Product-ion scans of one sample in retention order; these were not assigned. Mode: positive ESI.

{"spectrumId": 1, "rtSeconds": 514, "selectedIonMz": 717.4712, "peaks": [[194.9824,100],[523.4698,21],[717.4641,17],[545.4542,8],[524.4733,5],[176.9730,4],[195.9903,4],[175.0133,4],[158.9446,4],[137.1049,4],[715.6317,4],[216.9045,3]]}

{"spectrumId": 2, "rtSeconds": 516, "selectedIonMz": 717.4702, "peaks": [[194.9824,100],[523.4708,25],[717.4724,19],[524.4749,8],[195.9857,6],[545.4464,5],[226.9414,4],[132.9611,3],[715.6597,3],[175.0136,3]]}

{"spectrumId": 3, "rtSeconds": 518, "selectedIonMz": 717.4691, "peaks": [[194.9824,100],[523.4699,18],[717.4792,12],[524.4772,5],[545.4561,5],[109.0726,4],[196.9845,4],[195.9884,4],[401.1957,4],[158.9396,4],[525.4785,4],[176.9682,3],[125.1056,3]]}

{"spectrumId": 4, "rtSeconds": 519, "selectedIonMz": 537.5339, "peaks": [[282.2662,100],[283.2675,29],[281.2823,16],[299.2934,16],[256.2504,6],[284.2745,4],[158.9414,4],[226.9342,3],[300.2950,3],[207.9399,3],[311.2817,3],[123.0125,3],[282.2318,3],[537.5409,2],[90.9457,2]]}

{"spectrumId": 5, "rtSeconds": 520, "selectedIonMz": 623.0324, "peaks": [[540.0034,100],[623.0312,84],[558.0167,29],[477.9845,26],[475.9894,20],[455.9820,14],[393.9637,13],[331.9445,12],[413.9704,12],[415.9658,11],[541.0085,10],[351.9535,6],[457.9825,5],[494.0051,5],[125.9647,4],[311.9387,4],[391.9670,4],[289.9345,3],[329.9454,3],[395.9693,3],[269.9205,3]]}

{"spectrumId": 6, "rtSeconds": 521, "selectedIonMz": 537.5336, "peaks": [[282.2663,100],[283.2697,24],[281.2825,19],[299.2929,12],[311.2849,7],[256.2465,6],[158.9409,5],[284.2873,4],[300.2975,3],[90.9450,2],[265.0900,2]]}

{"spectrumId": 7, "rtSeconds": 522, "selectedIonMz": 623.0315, "peaks": [[540.0035,100],[623.0328,84],[558.0168,44],[477.9831,29],[475.9865,23],[393.9618,22],[415.9645,19],[413.9678,18],[455.9829,14],[395.9578,9],[541.0037,9],[331.9431,9],[353.9476,8],[351.9539,7],[457.9751,7],[125.9641,6],[269.9238,5],[248.9644,5],[333.9358,5],[494.0052,5],[391.9666,5],[287.9373,4],[559.0120,4],[267.9312,4]]}

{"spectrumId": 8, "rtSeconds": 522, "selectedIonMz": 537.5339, "peaks": [[282.2662,100],[283.2687,25],[299.2975,16],[281.2818,13],[158.9406,13],[90.9453,9],[311.2881,8],[226.9355,7],[284.2773,7],[256.2455,6],[312.2848,5],[237.0933,4],[537.5390,4],[535.3227,3],[233.0667,3]]}

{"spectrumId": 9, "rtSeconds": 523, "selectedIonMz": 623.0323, "peaks": [[540.0040,100],[623.0314,85],[477.9824,40],[475.9907,32],[558.0135,29],[455.9838,25],[393.9637,18],[415.9673,13],[413.9690,12],[457.9774,12],[541.0059,10],[351.9512,10],[331.9440,7],[287.9330,6],[291.9280,6],[125.9632,6],[289.9292,6],[311.9392,6],[290.9133,5],[478.9754,5],[226.9381,5],[395.9631,5],[559.0172,5],[352.9373,4],[353.9487,4],[289.9916,4],[269.9198,4],[416.9492,4]]}

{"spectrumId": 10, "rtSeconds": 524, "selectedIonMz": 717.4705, "peaks": [[194.9833,100],[523.4663,20],[717.4698,17],[524.4684,8],[195.9834,6],[545.4521,6],[196.9703,5],[158.9420,5],[207.9356,4],[226.9345,3],[216.9080,3]]}

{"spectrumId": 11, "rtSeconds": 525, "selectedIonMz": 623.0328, "peaks": [[540.0035,100],[623.0309,97],[558.0134,43],[477.9848,40],[475.9867,22],[393.9639,21],[413.9693,15],[455.9818,13],[331.9399,11],[351.9474,9],[289.9322,8],[415.9645,8],[457.9802,8],[541.0143,7],[353.9459,7],[478.9638,6],[391.9640,6],[90.9429,6],[309.9386,6],[435.9726,6],[311.9350,5],[267.9280,5],[329.9478,4]]}

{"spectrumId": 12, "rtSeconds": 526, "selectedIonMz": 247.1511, "peaks": [[124.0593,100],[148.0625,31],[107.0309,11],[165.0908,7],[125.0634,6],[83.0268,5],[149.0660,2]]}

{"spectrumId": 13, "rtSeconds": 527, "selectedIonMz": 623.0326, "peaks": [[540.0059,100],[623.0319,100],[477.9837,42],[475.9913,23],[558.0145,22],[455.9830,21],[415.9679,20],[393.9648,20],[413.9713,15],[331.9425,12],[541.0121,10],[351.9491,9],[373.9564,9],[289.9274,7],[125.9657,6],[353.9480,6],[395.9587,5],[478.9890,5],[333.9349,5],[457.9702,5],[329.9469,5],[354.9314,5],[107.9369,5],[158.9421,4],[269.9253,4],[254.9096,4],[311.9375,4],[309.9425,4]]}

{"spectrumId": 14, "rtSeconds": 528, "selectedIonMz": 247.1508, "peaks": [[124.0595,100],[148.0615,34],[165.0903,10],[107.0295,10],[125.0622,5],[83.0278,3],[189.0939,3]]}

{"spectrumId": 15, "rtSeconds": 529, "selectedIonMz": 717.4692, "peaks": [[194.9824,100],[523.4655,22],[717.4659,11],[524.4726,10],[545.4507,5],[176.9720,5],[475.2373,4],[195.9861,4],[525.4690,3],[437.1873,3],[90.9445,3],[715.3552,2]]}

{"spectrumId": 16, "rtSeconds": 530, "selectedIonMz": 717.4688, "peaks": [[194.9828,100],[717.4677,13],[523.4689,13],[195.9859,8],[524.4681,8],[176.9698,5],[545.4501,5],[226.9341,5],[525.4700,4],[196.9879,3],[137.1047,3],[64.9401,3],[90.9439,2]]}

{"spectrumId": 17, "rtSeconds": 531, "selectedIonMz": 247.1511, "peaks": [[124.0591,100],[148.0620,24],[165.0900,12],[125.0620,8],[107.0309,8],[83.0277,6],[149.0587,3]]}

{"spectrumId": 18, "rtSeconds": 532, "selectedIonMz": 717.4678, "peaks": [[194.9826,100],[717.4654,20],[523.4666,19],[524.4761,11],[158.9413,8],[226.9339,5],[176.9726,5],[195.9850,5],[545.4612,4],[207.9367,3],[475.2410,3],[134.9777,3]]}

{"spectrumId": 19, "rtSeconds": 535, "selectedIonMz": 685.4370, "peaks": [[685.4398,100],[226.9330,3],[683.6313,3],[311.2830,3],[297.2684,2],[437.1928,2]]}

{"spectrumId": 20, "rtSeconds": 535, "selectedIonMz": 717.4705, "peaks": [[194.9821,100],[523.4700,21],[717.4633,13],[176.9704,8],[524.4692,8],[226.9362,7],[195.9883,6],[158.9397,5],[545.4500,5],[200.9332,4],[196.9836,4],[563.4578,3],[525.4711,3]]}

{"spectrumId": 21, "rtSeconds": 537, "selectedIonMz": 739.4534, "peaks": [[739.4509,100],[198.9546,66],[216.9649,11],[226.9364,11],[158.9409,9],[497.2247,7],[475.2361,6],[476.2393,6],[423.1836,6],[287.1859,5],[90.9434,5],[288.1896,5],[207.9357,4]]}

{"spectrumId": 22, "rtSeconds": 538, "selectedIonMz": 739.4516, "peaks": [[739.4546,100],[198.9558,57],[226.9353,13],[497.2217,10],[216.9649,9],[287.1863,8],[475.2380,7],[158.9407,5],[176.9685,4],[423.1840,4],[437.1838,4],[207.9313,4],[123.0137,3]]}

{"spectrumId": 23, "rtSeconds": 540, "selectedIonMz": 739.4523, "peaks": [[739.4522,100],[198.9550,74],[226.9358,12],[158.9407,10],[475.2363,9],[216.9681,6],[497.2190,6],[90.9474,4],[196.9737,4],[194.9885,4],[176.9686,4],[665.4242,3]]}

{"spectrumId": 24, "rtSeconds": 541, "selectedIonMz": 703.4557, "peaks": [[194.9826,100],[509.4552,30],[226.9360,19],[703.4473,17],[158.9434,7],[510.4514,6],[196.9740,5],[701.4926,4],[316.1815,4]]}

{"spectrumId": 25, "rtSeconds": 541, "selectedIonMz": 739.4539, "peaks": [[739.4517,100],[198.9541,87],[226.9329,11],[216.9665,11],[497.2199,7],[475.2376,7],[158.9374,4],[287.1802,3],[498.2316,3],[423.1752,3],[737.3557,3],[176.9689,3],[737.4824,3]]}

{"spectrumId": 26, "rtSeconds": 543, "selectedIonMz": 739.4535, "peaks": [[739.4511,100],[198.9547,79],[226.9349,19],[216.9680,13],[475.2378,11],[287.1853,10],[158.9384,9],[497.2290,7],[199.9568,5],[196.9724,5],[498.2271,3],[665.4250,3],[194.9836,3],[423.1790,3],[737.5042,3]]}

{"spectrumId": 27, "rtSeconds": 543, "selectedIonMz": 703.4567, "peaks": [[194.9832,100],[703.4561,21],[509.4535,17],[226.9354,9],[195.9857,6],[158.9429,5],[123.0907,4],[511.4633,4],[200.9344,4],[531.4385,4],[549.4517,4],[423.1882,4],[216.9066,3],[510.4532,3],[617.3885,3],[90.9427,3],[196.9876,3],[191.0026,3]]}

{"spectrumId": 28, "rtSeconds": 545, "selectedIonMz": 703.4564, "peaks": [[194.9828,100],[703.4584,20],[509.4505,14],[510.4574,9],[226.9344,8],[195.9890,5],[701.4007,5],[158.9393,5],[176.9702,3],[531.4310,3],[700.4385,2]]}

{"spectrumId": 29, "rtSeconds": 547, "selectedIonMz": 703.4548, "peaks": [[194.9829,100],[509.4562,23],[703.4523,22],[226.9339,12],[510.4591,8],[701.3979,6],[531.4293,5],[184.8705,4],[195.9868,4],[196.9824,4],[511.4731,4],[176.9697,3],[216.9038,3],[107.9376,3],[158.9369,3],[81.0362,3],[243.9268,3],[532.4453,3],[401.2002,3],[475.2361,3],[175.0119,2],[329.1693,2],[137.1063,2]]}

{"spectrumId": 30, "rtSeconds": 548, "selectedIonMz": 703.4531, "peaks": [[194.9827,100],[509.4545,16],[703.4550,13],[510.4516,10],[226.9340,8],[158.9397,7],[176.9692,4],[701.3915,4],[123.0874,3],[531.4349,3],[85.0667,3],[195.9900,2]]}

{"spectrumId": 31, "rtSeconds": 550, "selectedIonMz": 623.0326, "peaks": [[540.0049,100],[623.0303,85],[477.9846,39],[558.0139,29],[475.9882,27],[393.9636,23],[455.9823,18],[415.9656,16],[413.9729,14],[351.9494,11],[331.9434,10],[541.0051,8],[457.9775,7],[289.9304,6],[291.9276,5],[311.9345,4],[353.9487,4],[333.9413,4],[204.9552,4],[269.9237,4],[274.9196,4],[290.9119,4],[395.9610,4]]}

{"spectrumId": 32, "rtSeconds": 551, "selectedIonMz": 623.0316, "peaks": [[540.0050,100],[623.0329,80],[477.9853,38],[558.0156,29],[475.9909,20],[393.9621,18],[413.9689,15],[455.9835,13],[415.9656,10],[331.9436,9],[541.0024,8],[351.9496,8],[353.9462,5],[289.9279,5],[457.9773,5],[329.9452,4],[478.9821,4],[269.9243,4],[391.9662,4],[333.9358,4]]}

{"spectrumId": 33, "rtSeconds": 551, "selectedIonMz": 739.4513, "peaks": [[739.4517,100],[198.9548,62],[216.9673,8],[475.2418,7],[497.2230,7],[423.1836,5],[226.9344,4],[199.9589,3],[498.2276,3],[287.1818,3],[176.9724,3],[476.2346,2],[194.9833,2],[158.9411,2],[736.4817,1],[200.9318,1],[301.8925,1],[216.9099,1]]}

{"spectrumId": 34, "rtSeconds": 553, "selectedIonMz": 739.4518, "peaks": [[739.4518,100],[198.9549,59],[475.2400,9],[497.2222,7],[216.9676,5],[287.1824,4],[199.9595,4],[226.9330,4],[423.1798,4],[288.1898,3],[216.9061,2],[476.2476,2],[176.9699,2],[158.9391,2],[194.9838,1],[498.2319,1],[200.9593,1]]}

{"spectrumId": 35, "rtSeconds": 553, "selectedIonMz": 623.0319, "peaks": [[540.0039,100],[623.0314,90],[477.9857,37],[558.0158,34],[455.9810,21],[475.9919,21],[393.9635,21],[331.9431,12],[413.9698,12],[415.9650,12],[541.0083,7],[351.9500,6],[289.9317,6],[269.9233,5],[457.9795,5],[333.9366,5],[353.9446,5],[291.9245,5]]}

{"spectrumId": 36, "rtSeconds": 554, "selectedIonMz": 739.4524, "peaks": [[739.4517,100],[198.9548,76],[475.2378,11],[216.9676,11],[497.2213,9],[226.9335,6],[287.1853,5],[200.9322,4],[423.1799,4],[498.2268,3],[176.9711,3],[665.4119,2],[216.9053,2],[158.9396,2],[721.4398,2],[476.2393,2]]}

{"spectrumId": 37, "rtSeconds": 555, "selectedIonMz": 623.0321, "peaks": [[540.0046,100],[623.0312,89],[477.9863,36],[558.0152,31],[475.9893,23],[393.9633,21],[455.9828,20],[415.9648,15],[413.9697,13],[331.9435,10],[541.0067,10],[351.9510,10],[289.9304,8],[200.9329,6],[457.9767,6],[226.9352,6],[125.9642,5],[287.9346,5],[478.9819,4],[373.9553,4],[395.9585,4]]}

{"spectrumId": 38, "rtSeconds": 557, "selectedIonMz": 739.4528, "peaks": [[739.4507,100],[198.9551,73],[475.2390,9],[216.9668,8],[497.2214,7],[287.1857,7],[226.9332,5],[199.9591,4],[176.9709,4],[423.1860,3],[476.2429,3],[200.9342,2],[498.2183,2],[216.9043,2],[90.9444,2],[721.4319,1]]}

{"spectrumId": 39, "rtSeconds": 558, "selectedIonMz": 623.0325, "peaks": [[623.0305,100],[540.0033,99],[558.0148,30],[477.9857,29],[393.9635,21],[475.9898,19],[455.9816,19],[415.9676,14],[331.9451,12],[413.9693,12],[541.0080,8],[351.9506,8],[457.9782,6]]}

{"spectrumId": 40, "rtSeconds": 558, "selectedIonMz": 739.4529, "peaks": [[739.4521,100],[198.9547,57],[216.9669,9],[475.2389,8],[497.2261,8],[423.1818,3],[287.1833,3],[644.0119,3],[216.9049,3],[299.2455,2],[176.9680,2],[199.9603,2],[498.2176,2],[665.4186,2],[198.8412,2],[194.9793,2],[645.0170,2],[721.4431,2]]}

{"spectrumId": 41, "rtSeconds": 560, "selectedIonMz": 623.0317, "peaks": [[540.0040,100],[623.0322,88],[477.9847,37],[558.0146,30],[393.9623,23],[475.9886,23],[455.9810,18],[413.9701,15],[331.9442,14],[415.9668,12],[351.9514,9],[541.0054,9],[457.9773,6],[289.9311,6],[329.9461,5],[269.9230,5],[287.9326,4],[245.9220,4]]}

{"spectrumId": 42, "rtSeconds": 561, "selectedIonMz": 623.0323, "peaks": [[540.0037,100],[623.0313,88],[477.9862,39],[558.0140,28],[393.9632,25],[475.9899,23],[455.9838,17],[413.9708,16],[415.9662,15],[331.9445,13],[351.9511,10],[541.0036,9],[289.9317,7],[457.9801,7],[269.9217,5],[478.9855,5],[329.9485,5],[287.9359,5],[291.9263,5],[290.9146,4],[353.9473,4],[333.9420,4]]}

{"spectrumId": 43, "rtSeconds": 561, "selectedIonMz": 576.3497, "peaks": [[223.1380,100],[211.1259,84],[183.1283,75],[251.1352,61],[110.0420,44],[326.1966,38],[178.1119,26],[116.0423,21],[224.1411,18],[252.1367,16],[212.1299,16],[576.3508,14],[461.2804,12],[184.1304,11],[138.0407,6],[327.2002,6],[462.2875,6],[206.1098,5],[229.1400,5],[70.0294,5],[324.2222,4],[86.0639,4],[439.2896,3],[328.2006,3],[440.2929,3],[434.2877,3],[120.0512,3],[111.0442,2]]}

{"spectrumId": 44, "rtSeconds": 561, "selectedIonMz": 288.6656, "peaks": [[110.0417,100],[223.1382,63],[116.0420,39],[178.1129,38],[251.1353,37],[70.0290,23],[224.1404,7],[111.0444,7],[124.0600,7],[206.1115,6],[86.0626,6],[234.1053,5],[166.0735,4],[252.1384,4],[93.0123,4],[95.0285,4],[155.0705,4],[183.1296,3],[242.2304,3],[138.0410,3]]}

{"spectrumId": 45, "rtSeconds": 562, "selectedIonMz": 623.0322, "peaks": [[540.0042,100],[623.0327,92],[477.9855,44],[558.0150,32],[475.9898,26],[455.9830,23],[393.9643,22],[413.9694,17],[415.9669,16],[331.9446,15],[289.9318,10],[351.9523,10],[541.0067,10],[457.9807,7],[329.9475,6],[333.9397,6],[287.9347,6],[290.9151,6],[353.9462,6],[125.9637,5],[311.9360,5],[269.9230,5],[478.9891,5],[395.9588,5],[373.9550,4],[349.9553,4]]}

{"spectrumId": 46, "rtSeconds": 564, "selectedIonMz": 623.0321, "peaks": [[540.0031,100],[623.0315,87],[477.9862,43],[558.0147,32],[393.9633,25],[475.9890,22],[455.9819,18],[413.9712,17],[331.9430,15],[415.9661,14],[541.0062,10],[351.9492,9],[457.9783,8],[289.9300,7],[269.9226,5],[353.9456,5],[291.9245,5],[290.9149,5],[329.9487,4],[373.9564,4],[125.9642,4],[311.9344,4],[333.9392,4],[287.9359,4],[395.9581,4]]}

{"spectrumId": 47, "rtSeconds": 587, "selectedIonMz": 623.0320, "peaks": [[540.0035,100],[623.0322,92],[477.9853,37],[558.0146,32],[393.9635,22],[475.9888,20],[455.9823,18],[415.9658,14],[413.9710,14],[331.9434,12],[541.0067,9],[351.9504,8],[289.9308,7],[457.9790,6],[287.9346,4],[395.9593,4]]}

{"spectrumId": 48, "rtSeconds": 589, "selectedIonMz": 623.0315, "peaks": [[540.0035,100],[623.0314,94],[477.9853,37],[558.0140,34],[475.9885,21],[393.9628,21],[455.9823,18],[413.9706,14],[331.9438,12],[415.9658,11],[541.0063,9],[351.9513,8],[289.9304,6],[457.9800,6],[373.9576,4],[269.9221,4]]}

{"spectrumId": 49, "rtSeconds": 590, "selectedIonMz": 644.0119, "peaks": [[644.0109,100],[211.1277,20],[622.0256,14],[197.1075,14],[129.0764,9],[70.0284,8],[84.0481,8],[623.0364,6],[294.0417,5]]}

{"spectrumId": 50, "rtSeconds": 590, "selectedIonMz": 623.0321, "peaks": [[623.0309,100],[540.0036,97],[477.9851,38],[558.0151,31],[393.9638,22],[475.9896,22],[455.9833,19],[413.9706,15],[415.9658,14],[331.9432,11],[541.0070,9],[351.9493,8],[457.9782,6],[289.9308,6],[290.9152,5],[373.9544,4],[478.9817,4],[395.9593,4]]}

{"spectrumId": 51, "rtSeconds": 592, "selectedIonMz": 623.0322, "peaks": [[540.0043,100],[623.0311,95],[477.9859,38],[558.0153,31],[393.9631,23],[475.9897,21],[455.9827,19],[413.9709,14],[415.9656,13],[331.9451,12],[541.0060,10],[351.9504,8],[457.9796,7],[289.9323,7],[291.9267,4],[287.9348,4],[269.9215,4],[290.9149,4]]}

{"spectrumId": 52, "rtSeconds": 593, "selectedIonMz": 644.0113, "peaks": [[644.0118,100],[622.0237,20],[197.9784,15],[211.1239,10],[302.9255,8],[169.0772,6],[171.0491,6],[386.8526,5],[110.0423,5],[252.1267,5]]}

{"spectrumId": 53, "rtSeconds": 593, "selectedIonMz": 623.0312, "peaks": [[540.0039,100],[623.0311,88],[477.9851,40],[558.0145,33],[393.9635,23],[475.9893,22],[455.9818,19],[413.9710,14],[415.9659,12],[331.9427,11],[541.0065,10],[351.9511,10],[289.9306,7],[457.9781,7],[290.9142,4],[353.9471,4],[373.9572,4],[333.9397,4],[395.9581,4],[269.9221,4]]}

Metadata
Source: Staphylococcus sp.
Acquired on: impact HD
Study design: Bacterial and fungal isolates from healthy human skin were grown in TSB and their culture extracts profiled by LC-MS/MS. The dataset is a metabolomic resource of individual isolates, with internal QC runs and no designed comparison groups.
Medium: TSB
Setting: human skin isolate
Extract: SPE HLB, 100% MeOH elution
Material: culture extract of skin isolate
Data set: Human Skin Microbiome Isolates
MassIVE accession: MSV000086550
